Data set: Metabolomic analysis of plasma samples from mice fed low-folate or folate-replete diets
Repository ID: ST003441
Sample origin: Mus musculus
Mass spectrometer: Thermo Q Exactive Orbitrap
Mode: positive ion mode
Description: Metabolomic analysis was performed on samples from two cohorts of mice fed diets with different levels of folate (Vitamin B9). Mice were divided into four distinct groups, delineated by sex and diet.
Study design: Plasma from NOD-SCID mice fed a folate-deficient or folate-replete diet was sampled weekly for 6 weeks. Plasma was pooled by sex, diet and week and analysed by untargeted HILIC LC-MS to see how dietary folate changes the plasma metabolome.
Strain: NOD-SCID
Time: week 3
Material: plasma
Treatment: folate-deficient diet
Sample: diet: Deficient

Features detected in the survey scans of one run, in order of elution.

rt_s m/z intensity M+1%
1077 128.962 4.3e5 -
1077 128.964 4.0e5 -
1077 817.719 3.9e5 -
1077 193.081 3.7e5 -
1077 447.348 3.5e5 -
1077 959.756 3.4e5 -
1077 234.824 2.9e5 -
1077 274.791 2.7e5 -
1077 888.737 2.6e5 -
1077 730.293 2.3e5 -
1077 697.320 2.2e5 -
1077 877.746 2.1e5 -
1077 901.703 1.6e5 -
1078 906.775 1.1e6 27
1078 928.757 9.0e5 -
1078 731.751 6.2e5 -
1078 990.756 5.9e5 -
1078 727.819 4.7e5 -
1078 360.878 3.1e5 -
1078 866.758 2.8e5 -
1078 582.339 2.6e5 -
1078 624.330 2.5e5 -
1078 128.940 2.5e5 -
1078 500.329 2.2e5 -
1078 86.060 2.1e5 -
1078 142.967 1.5e5 -
1078 290.269 1.4e5 -
1078 856.265 1.3e5 -
1080 213.110 1.0e6 -
1080 128.942 4.0e5 -
1080 593.831 3.8e5 -
1080 666.321 3.4e5 -
1080 274.935 2.8e5 -
1080 835.756 2.6e5 -
1080 128.918 2.2e5 -
1080 638.796 2.0e5 -
1080 520.340 1.9e5 -
1080 124.039 1.1e5 -
1081 593.806 3.7e5 -
1081 235.128 3.0e5 -
1081 180.964 2.7e5 -
1081 316.920 2.1e5 -
1081 150.027 1.4e5 -
1082 168.953 2.0e5 -
1082 150.121 1.6e5 -
1082 286.928 1.6e5 -
1083 256.059 3.7e5 -
1083 163.133 1.5e5 -
1084 296.051 5.4e5 -
1084 84.044 1.3e5 -
1085 252.025 8.6e5 -
1085 202.922 1.0e5 -
1085 316.188 9.6e4 -
1086 362.023 1.6e5 -
1086 172.152 1.0e5 -
1086 219.195 9.4e4 -
1088 170.096 3.7e5 -
1088 795.736 1.1e5 -
1089 165.114 1.4e5 -
1089 156.138 9.5e4 -
1090 576.828 1.3e5 -
1091 364.900 6.1e5 -
1091 470.864 3.1e5 -
1091 218.944 2.1e5 -
1091 650.786 1.5e5 -
1091 642.800 1.4e5 -
1091 408.890 1.3e5 -
1091 199.181 1.1e5 -
1091 250.178 1.0e5 -
1092 324.908 1.0e6 -
1092 228.007 6.0e5 -
1092 536.837 2.4e5 -
1093 192.965 5.2e5 -
1093 430.872 4.3e5 -
1093 152.972 3.1e5 -
1093 414.898 1.1e5 -
1095 182.949 1.4e5 -
1096 111.979 1.6e5 -
1096 348.927 1.6e5 -
1096 166.098 1.5e5 -
1096 252.890 1.4e5 -
1096 257.936 1.3e5 -
1096 308.934 1.1e5 -
1096 418.856 1.0e5 -
1096 608.776 9.8e4 -
1096 608.802 9.2e4 -
1096 524.820 8.9e4 -
1096 272.033 8.7e4 -
1097 356.856 6.9e5 -
1097 396.848 5.0e5 -
1097 462.820 3.2e5 -
1097 568.784 2.4e5 -
1097 502.813 2.3e5 -
1097 242.963 2.2e5 -
1097 138.919 1.4e5 -
1097 334.874 1.3e5 -
1097 674.746 1.2e5 -
1097 440.838 1.1e5 -
1098 184.920 7.3e5 -
1098 268.902 1.3e5 -
